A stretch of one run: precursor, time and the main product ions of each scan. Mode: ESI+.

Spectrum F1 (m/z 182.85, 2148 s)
data <- data.frame(mz = c(122.90, 138.88, 141.08, 141.77, 155.05, 164.88),
  intensity = c(10, 10, 4, 100, 3, 8))

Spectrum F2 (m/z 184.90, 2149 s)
data <- data.frame(mz = c(94.94, 96.90, 120.91, 124.04, 125.22, 126.13, 127.02, 138.96, 140.78, 142.19, 143.71, 149.05, 155.96, 156.98, 162.48, 163.72, 164.47, 165.95, 166.95, 169.05, 170.04, 175.62, 185.06),
  intensity = c(3, 5, 5, 3, 4, 2, 3, 22, 49, 3, 100, 5, 5, 16, 3, 10, 3, 4, 20, 4, 7, 3, 3))

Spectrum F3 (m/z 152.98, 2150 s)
data <- data.frame(mz = c(82.71, 92.99, 94.92, 96.89, 107.02, 108.90, 110.86, 111.78, 125.05, 131.91, 134.99, 152.98),
  intensity = c(2, 21, 9, 7, 9, 9, 48, 100, 14, 5, 35, 6))

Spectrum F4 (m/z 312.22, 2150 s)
data <- data.frame(mz = c(139.99, 153.89, 165.03, 195.74, 222.00, 223.40, 225.36, 238.06, 239.97, 242.83, 252.15, 252.93, 254.08, 256.17, 266.08, 268.17, 269.74, 270.91, 271.88, 276.06, 282.53, 288.43, 289.18, 290.13, 291.16, 291.83, 294.04, 302.94),
  intensity = c(3, 2, 3, 4, 3, 2, 2, 2, 6, 5, 5, 2, 12, 6, 10, 6, 7, 100, 5, 3, 3, 7, 3, 7, 6, 3, 32, 11))

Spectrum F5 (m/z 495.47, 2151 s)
data <- data.frame(mz = c(266.96, 279.11, 295.31, 307.28, 323.04, 337.24, 353.46, 365.39, 377.44, 379.22, 381.36, 389.32, 393.26, 407.31, 415.07, 421.40, 433.28, 435.22, 437.19, 437.85, 441.46, 449.20, 450.02, 451.51, 453.81, 459.22, 477.24, 495.40),
  intensity = c(6, 6, 9, 6, 19, 15, 6, 10, 7, 6, 10, 9, 11, 7, 7, 6, 10, 16, 49, 10, 7, 17, 8, 9, 31, 11, 100, 9))

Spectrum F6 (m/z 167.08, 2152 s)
data <- data.frame(mz = c(94.88, 106.96, 108.92, 111.02, 120.96, 122.88, 124.96, 125.78, 138.95, 146.09, 148.99, 166.96),
  intensity = c(2, 5, 4, 3, 10, 9, 12, 100, 12, 6, 21, 2))

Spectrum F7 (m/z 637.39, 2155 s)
data <- data.frame(mz = c(313.45, 319.25, 349.34, 359.17, 362.30, 363.10, 399.06, 407.32, 423.38, 451.25, 457.29, 470.33, 514.35, 535.26, 549.45, 551.28, 561.22, 563.59, 577.22, 579.24, 580.81, 591.17, 601.29, 607.12, 614.80, 618.94, 619.55, 622.55),
  intensity = c(33, 24, 27, 24, 24, 69, 31, 50, 47, 29, 29, 26, 71, 32, 38, 24, 47, 48, 92, 74, 52, 25, 36, 68, 31, 100, 50, 55))

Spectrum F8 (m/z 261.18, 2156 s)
data <- data.frame(mz = c(107.08, 134.89, 144.96, 148.96, 150.99, 160.94, 163.14, 172.90, 177.04, 183.13, 187.05, 191.04, 199.97, 202.92, 205.02, 205.97, 215.16, 216.85, 218.99, 219.96, 225.06, 231.51, 233.02, 240.27, 243.10, 244.01, 247.07, 261.16),
  intensity = c(13, 6, 7, 6, 7, 6, 6, 12, 8, 6, 5, 8, 100, 27, 14, 5, 29, 13, 16, 46, 20, 12, 17, 30, 87, 5, 5, 56))

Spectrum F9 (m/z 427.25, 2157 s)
data <- data.frame(mz = c(179.12, 184.99, 194.95, 196.95, 203.04, 223.13, 255.04, 267.07, 295.24, 296.98, 309.13, 311.12, 315.09, 325.19, 327.25, 339.17, 353.17, 366.46, 367.12, 369.17, 381.14, 382.83, 386.11, 391.27, 404.08, 406.47, 409.14, 418.19),
  intensity = c(15, 100, 13, 16, 11, 8, 18, 19, 25, 16, 15, 12, 49, 9, 8, 30, 20, 11, 24, 68, 25, 17, 38, 16, 11, 8, 83, 9))

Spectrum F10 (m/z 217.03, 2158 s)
data <- data.frame(mz = c(121.05, 123.04, 128.87, 132.71, 135.03, 136.93, 142.95, 144.82, 147.01, 149.11, 156.01, 156.98, 158.89, 161.00, 168.72, 170.99, 172.99, 173.91, 175.18, 176.03, 178.98, 180.95, 189.07, 191.05, 196.24, 197.13, 199.04, 217.06),
  intensity = c(5, 4, 15, 4, 5, 4, 6, 9, 17, 3, 10, 27, 34, 29, 4, 40, 81, 5, 80, 100, 6, 7, 20, 5, 23, 4, 71, 14))

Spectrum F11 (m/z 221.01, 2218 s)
data <- data.frame(mz = c(72.88, 132.90, 137.04, 151.13, 160.92, 163.06, 164.96, 174.88, 179.16, 193.00, 203.06, 205.09, 206.07, 206.92, 221.11),
  intensity = c(100, 6, 3, 3, 2, 3, 6, 5, 3, 11, 10, 68, 18, 2, 9))

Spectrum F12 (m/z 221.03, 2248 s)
data <- data.frame(mz = c(72.82, 132.93, 163.15, 165.01, 174.96, 179.06, 192.99, 203.13, 204.93, 206.14, 207.14, 221.10),
  intensity = c(100, 5, 4, 5, 4, 7, 11, 12, 84, 14, 2, 9))

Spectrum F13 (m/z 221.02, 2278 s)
data <- data.frame(mz = c(72.91, 79.96, 80.93, 133.01, 137.11, 152.95, 161.05, 165.01, 175.09, 179.00, 193.05, 203.09, 205.09, 206.08, 206.95, 221.13),
  intensity = c(100, 4, 2, 4, 2, 3, 3, 6, 4, 3, 9, 8, 86, 18, 5, 15))

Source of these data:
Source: Echinacea purpurea
Instrument: LTQ XL
Preparation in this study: Plant material and supplements extracted; some extracts fractionated by water-methanol steps; analysed by LC-MS/MS on an LTQ XL.
Sample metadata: material: root extract
Title: Analysis of botanicals and botanical supplements by LC-MS/MS-based molecular networking: approaches for annotating plant metabolites and authentication
